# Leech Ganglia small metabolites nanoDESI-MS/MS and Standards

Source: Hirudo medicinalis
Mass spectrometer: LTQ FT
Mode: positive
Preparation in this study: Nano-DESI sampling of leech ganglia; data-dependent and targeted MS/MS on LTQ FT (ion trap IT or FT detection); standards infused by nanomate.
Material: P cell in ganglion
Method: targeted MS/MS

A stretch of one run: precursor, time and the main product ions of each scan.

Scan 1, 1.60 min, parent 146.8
vs (over 60%): 129.0
s (25 to 60%): 71.9,74.9
m (5 to 25%): 57.9,112.0
w (up to 5%): 85.9,86.8,103.9,105.8,118.9,125.4,127.9

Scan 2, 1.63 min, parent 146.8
vs (over 60%): 129.0
s (25 to 60%): 71.9,74.9
m (5 to 25%): 57.8,112.0
w (up to 5%): 59.8,86.8,105.8,118.9,125.5,127.9

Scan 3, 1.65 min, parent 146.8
vs (over 60%): 129.0
s (25 to 60%): 71.9,74.9
m (5 to 25%): 57.8,112.0
w (up to 5%): 59.9,86.9,103.9,118.9,125.4,127.9,134.3

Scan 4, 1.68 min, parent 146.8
vs (over 60%): 129.0
s (25 to 60%): 71.9,74.9
m (5 to 25%): 57.8,111.9
w (up to 5%): 59.8,86.8,105.8,118.9,125.6,127.9

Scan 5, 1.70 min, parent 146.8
vs (over 60%): 129.0
s (25 to 60%): 71.9,74.9
m (5 to 25%): 57.8,111.9
w (up to 5%): 59.8,85.9,86.8,103.9,118.9,125.5,127.9,129.9,134.4

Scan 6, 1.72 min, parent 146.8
vs (over 60%): 129.0
s (25 to 60%): 71.9
m (5 to 25%): 57.8,74.9,112.0
w (up to 5%): 59.8,86.8,118.9,127.9

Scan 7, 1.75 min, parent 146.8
vs (over 60%): 129.0
s (25 to 60%): 71.9
m (5 to 25%): 57.9,74.9,112.0
w (up to 5%): 59.8,86.9,118.9,128.0

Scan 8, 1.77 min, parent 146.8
vs (over 60%): 129.0
s (25 to 60%): 71.9,74.9
m (5 to 25%): 57.8,111.9
w (up to 5%): 59.9,86.8,118.9

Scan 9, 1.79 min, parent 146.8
vs (over 60%): 129.0
s (25 to 60%): 71.9,74.9
m (5 to 25%): 57.9,111.9
w (up to 5%): 59.9,86.9,119.0,128.0

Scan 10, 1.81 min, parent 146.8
vs (over 60%): 129.0
s (25 to 60%): 71.9,74.9
m (5 to 25%): 57.8,112.0
w (up to 5%): 59.8,86.9,118.9,128.0

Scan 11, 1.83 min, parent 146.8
vs (over 60%): 129.0
s (25 to 60%): 71.9,74.9
m (5 to 25%): 57.9,112.0
w (up to 5%): 59.9,86.8,118.9,128.0

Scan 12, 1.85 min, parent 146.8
vs (over 60%): 129.0
s (25 to 60%): 71.9,74.9
m (5 to 25%): 57.8,111.9
w (up to 5%): 59.9,85.9,86.8,103.9,118.9,125.3,127.9,130.0

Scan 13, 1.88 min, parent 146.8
vs (over 60%): 129.0
s (25 to 60%): 71.9,74.9
m (5 to 25%): 57.8,111.9,127.9
w (up to 5%): 59.9,85.8,86.8,103.8,117.9,118.9,129.9

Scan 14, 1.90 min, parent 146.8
vs (over 60%): 129.0
s (25 to 60%): 71.9,74.9
m (5 to 25%): 57.8,112.0,127.9,129.9
w (up to 5%): 59.9,85.9,86.9,99.9,103.9,104.8,105.9,117.9,118.9,147.0

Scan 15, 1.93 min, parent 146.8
vs (over 60%): 129.0
s (25 to 60%): 71.9,74.9
m (5 to 25%): 111.9,129.9
w (up to 5%): 57.9,59.9,85.9,86.8,100.0,104.0,104.9,105.8,117.9,118.9,127.9,146.9

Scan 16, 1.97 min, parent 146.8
vs (over 60%): 129.0
s (25 to 60%): 71.9
m (5 to 25%): 57.8,74.9,111.9,129.9
w (up to 5%): 59.9,86.0,86.8,99.9,103.9,104.9,105.9,117.9,119.0,127.9,147.0

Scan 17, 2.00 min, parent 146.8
vs (over 60%): 129.0
s (25 to 60%): 71.9,74.9
m (5 to 25%): 57.9,111.9,129.9
w (up to 5%): 59.9,85.9,86.8,99.9,103.9,104.9,105.9,118.0,118.9,127.9,147.0

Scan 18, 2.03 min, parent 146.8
vs (over 60%): 129.0
s (25 to 60%): 71.9
m (5 to 25%): 57.8,74.9,111.9
w (up to 5%): 59.9,85.9,86.9,99.9,103.8,104.9,105.9,118.0,119.0,127.9,130.0,147.0

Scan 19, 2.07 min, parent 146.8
vs (over 60%): 129.0
s (25 to 60%): 71.9,74.9
m (5 to 25%): 57.8,112.0
w (up to 5%): 59.8,85.9,86.8,99.9,103.8,105.0,105.8,117.9,118.9,127.9,130.0,147.0

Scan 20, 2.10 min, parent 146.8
vs (over 60%): 129.0
s (25 to 60%): 71.9,74.9
m (5 to 25%): 57.8,111.9
w (up to 5%): 86.9,103.9,117.9,119.0,128.0,130.0

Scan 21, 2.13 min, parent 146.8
vs (over 60%): 129.0
s (25 to 60%): 71.9,74.9
m (5 to 25%): 57.8,112.0
w (up to 5%): 85.9,86.8,103.9,118.9,127.9

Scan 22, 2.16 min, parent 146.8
vs (over 60%): 129.0
s (25 to 60%): 71.9,74.9
m (5 to 25%): 57.8,111.9
w (up to 5%): 86.9,103.9,105.9,118.9,127.9

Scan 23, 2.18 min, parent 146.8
vs (over 60%): 129.0
s (25 to 60%): 71.9
m (5 to 25%): 57.8,74.9,111.9
w (up to 5%): 59.9,86.8,103.9,105.8,118.9,127.9,129.9

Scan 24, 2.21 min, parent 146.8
vs (over 60%): 129.0
s (25 to 60%): 71.9,74.9
m (5 to 25%): 57.8,112.0
w (up to 5%): 86.9,119.0,127.9

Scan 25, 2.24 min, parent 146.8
vs (over 60%): 129.0
s (25 to 60%): 71.9,74.9
m (5 to 25%): 57.8,112.0
w (up to 5%): 86.9,119.0,127.9

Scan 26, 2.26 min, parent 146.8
vs (over 60%): 129.0
s (25 to 60%): 71.9,74.9
m (5 to 25%): 57.8,112.0
w (up to 5%): 86.9,119.0,128.0

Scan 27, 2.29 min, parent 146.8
vs (over 60%): 129.0
s (25 to 60%): 71.8,74.8
m (5 to 25%): 57.9,111.9
w (up to 5%): 86.9,119.0,127.9

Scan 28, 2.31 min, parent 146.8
vs (over 60%): 129.0
s (25 to 60%): 71.9,74.9
m (5 to 25%): 57.8,112.0
w (up to 5%): 86.8,103.9,105.8,118.9,127.9

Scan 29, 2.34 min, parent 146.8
vs (over 60%): 129.0
s (25 to 60%): 71.9,74.9
m (5 to 25%): 57.8,111.9
w (up to 5%): 59.9,86.9,103.9,118.9,127.9,129.9

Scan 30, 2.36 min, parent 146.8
vs (over 60%): 129.0
s (25 to 60%): 71.8,74.9
m (5 to 25%): 112.0
w (up to 5%): 57.8,86.9,103.9,119.0,125.6,127.9,129.9

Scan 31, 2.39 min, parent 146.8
vs (over 60%): 129.0
s (25 to 60%): 71.9
m (5 to 25%): 57.8,74.9,112.0
w (up to 5%): 59.9,85.9,86.8,104.0,104.9,105.9,118.9,125.5,127.9,129.9

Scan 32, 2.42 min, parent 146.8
vs (over 60%): 129.0
s (25 to 60%): 71.9
m (5 to 25%): 57.8,74.9,111.9
w (up to 5%): 59.9,85.9,86.9,103.9,104.9,105.9,118.9,125.5,127.9,129.9

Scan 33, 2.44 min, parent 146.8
vs (over 60%): 129.0
s (25 to 60%): 71.9
m (5 to 25%): 74.9,111.9,127.9
w (up to 5%): 57.8,59.9,85.8,86.8,103.9,104.9,105.8,117.9,118.9,125.4,129.9

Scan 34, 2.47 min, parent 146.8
vs (over 60%): 129.0
s (25 to 60%): 71.9,74.9
m (5 to 25%): 57.8,111.9
w (up to 5%): 59.8,86.9,103.8,105.8,118.9,128.0,129.9

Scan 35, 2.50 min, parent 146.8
vs (over 60%): 129.0
s (25 to 60%): 71.9,74.9
m (5 to 25%): 57.9,111.9
w (up to 5%): 86.9,118.9,127.9

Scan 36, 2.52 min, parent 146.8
vs (over 60%): 129.0
s (25 to 60%): 71.9,74.9
m (5 to 25%): 112.0
w (up to 5%): 57.8,86.9,118.9,127.9

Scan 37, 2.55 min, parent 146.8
vs (over 60%): 129.0
s (25 to 60%): 71.9,74.9
m (5 to 25%): 112.0
w (up to 5%): 57.8,86.9,119.0,125.4,127.9

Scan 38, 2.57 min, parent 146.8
vs (over 60%): 129.0
s (25 to 60%): 71.8
m (5 to 25%): 57.9,74.8,111.9
w (up to 5%): 59.8,86.9,118.8,127.9

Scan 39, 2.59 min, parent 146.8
vs (over 60%): 129.0
s (25 to 60%): 71.9,74.9
m (5 to 25%): 57.8,111.9
w (up to 5%): 59.9,86.9,118.9,125.3,127.9

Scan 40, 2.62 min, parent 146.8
vs (over 60%): 129.0
s (25 to 60%): 71.8,74.9
m (5 to 25%): 57.8,111.9
w (up to 5%): 86.9,118.9,127.9

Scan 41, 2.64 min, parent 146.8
vs (over 60%): 129.0
s (25 to 60%): 71.9,74.9
m (5 to 25%): 57.8,112.0
w (up to 5%): 118.9

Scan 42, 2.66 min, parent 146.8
vs (over 60%): 129.0
s (25 to 60%): 71.9,74.9
m (5 to 25%): 57.9,111.9
w (up to 5%): 118.9,125.7

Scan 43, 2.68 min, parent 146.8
vs (over 60%): 129.0
s (25 to 60%): 71.9,74.9
m (5 to 25%): 57.9,112.0
w (up to 5%): 118.9,125.6

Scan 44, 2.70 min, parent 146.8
vs (over 60%): 129.0
s (25 to 60%): 71.9,74.9
m (5 to 25%): 57.9,112.0
w (up to 5%): 86.9,118.9,125.6

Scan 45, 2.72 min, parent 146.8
vs (over 60%): 129.0
s (25 to 60%): 71.9,74.9
m (5 to 25%): 57.8,112.0
w (up to 5%): 59.8,86.8,105.8,118.9,125.4,127.9,129.9

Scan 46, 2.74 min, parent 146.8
vs (over 60%): 129.0
s (25 to 60%): 71.8,74.9
m (5 to 25%): 57.9,112.0
w (up to 5%): 59.9,86.9,103.9,105.9,118.9,128.0,129.9,146.9

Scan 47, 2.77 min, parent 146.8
vs (over 60%): 129.0
s (25 to 60%): 71.9
m (5 to 25%): 74.9,86.8,112.0,118.9,129.9
w (up to 5%): 57.9,59.9,85.9,99.9,102.8,103.9,104.9,105.9,125.3,127.9,146.9

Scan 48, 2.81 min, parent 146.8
vs (over 60%): 128.9
s (25 to 60%): 71.9
m (5 to 25%): 74.9,86.8,103.9,104.9,105.9,111.9,118.0,118.9,127.9,129.9,147.0
w (up to 5%): 57.9,59.9,100.0,100.9,102.9

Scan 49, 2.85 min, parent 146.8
vs (over 60%): 129.0
s (25 to 60%): 71.8,118.8
m (5 to 25%): 74.8,84.9,86.0,87.0,100.0,102.9,103.9,105.0,105.9,111.9,117.9,127.9,129.9,147.0
w (up to 5%): 57.9

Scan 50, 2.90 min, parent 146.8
vs (over 60%): 118.9,128.9
s (25 to 60%): 104.9,105.9
m (5 to 25%): 71.9,74.9,84.9,86.9,100.0,100.9,101.9,102.9,103.9,117.9,125.3,127.9,130.0,147.0

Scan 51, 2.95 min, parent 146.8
vs (over 60%): 118.9,128.9
s (25 to 60%): 102.9,104.9,105.8,147.0
m (5 to 25%): 72.0,84.8,86.9,99.9,100.9,101.8,103.9,118.0,125.4,126.0,128.0,130.0

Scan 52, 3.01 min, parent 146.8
vs (over 60%): 104.9,118.9,128.9
s (25 to 60%): 102.9,105.9,127.9
m (5 to 25%): 71.9,84.8,86.0,86.8,100.0,100.9,101.9,103.9,117.9,125.4,130.0,147.0

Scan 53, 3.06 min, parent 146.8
vs (over 60%): 118.9,128.9
s (25 to 60%): 102.9,104.9,105.9
m (5 to 25%): 72.0,84.8,86.9,91.0,100.9,101.8,103.9,117.9,125.3,126.0,127.9,130.0,146.9

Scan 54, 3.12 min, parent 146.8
vs (over 60%): 118.9,128.9
s (25 to 60%): 86.9,102.9,103.8,104.9,105.9,127.9
m (5 to 25%): 84.8,85.9,100.0,101.9,117.9,125.4,126.0,130.0,135.0,147.0

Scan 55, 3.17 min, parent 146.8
vs (over 60%): 104.9,118.9,128.9
s (25 to 60%): 101.8,102.8,103.9,105.9,128.0
m (5 to 25%): 84.8,86.9,100.0,100.9,118.0,125.3,126.0,134.4,137.9,147.0

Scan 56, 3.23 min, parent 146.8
vs (over 60%): 104.9,118.9,128.8
s (25 to 60%): 102.8,104.0,105.8,127.9
m (5 to 25%): 84.8,86.9,90.9,100.0,100.9,101.9,117.9,125.4,126.0,134.4,147.0

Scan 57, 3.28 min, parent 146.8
vs (over 60%): 104.8,118.9,128.9
s (25 to 60%): 102.8,103.8,105.8,128.0,147.0
m (5 to 25%): 84.8,86.9,100.9,101.8,117.9,125.5,126.0,134.3,135.0,137.1

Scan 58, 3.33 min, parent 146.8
vs (over 60%): 118.8
s (25 to 60%): 101.9,102.8,104.9,105.9,125.7,128.9,147.0
m (5 to 25%): 84.9,86.9,100.9,103.9,117.0,117.9,127.9,134.5,135.0,137.2

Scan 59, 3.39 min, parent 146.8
vs (over 60%): 118.9,128.9
s (25 to 60%): 102.8,104.9,105.8,125.9,147.0
m (5 to 25%): 84.8,86.9,100.9,101.9,103.9,116.9,117.9,125.3,127.9,135.0,137.8

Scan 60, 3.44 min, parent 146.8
vs (over 60%): 104.9,118.8,129.0
s (25 to 60%): 102.9,103.9,105.9,127.9,147.0
m (5 to 25%): 84.8,85.9,86.9,100.9,101.9,117.9,126.0,134.9,137.0,137.9
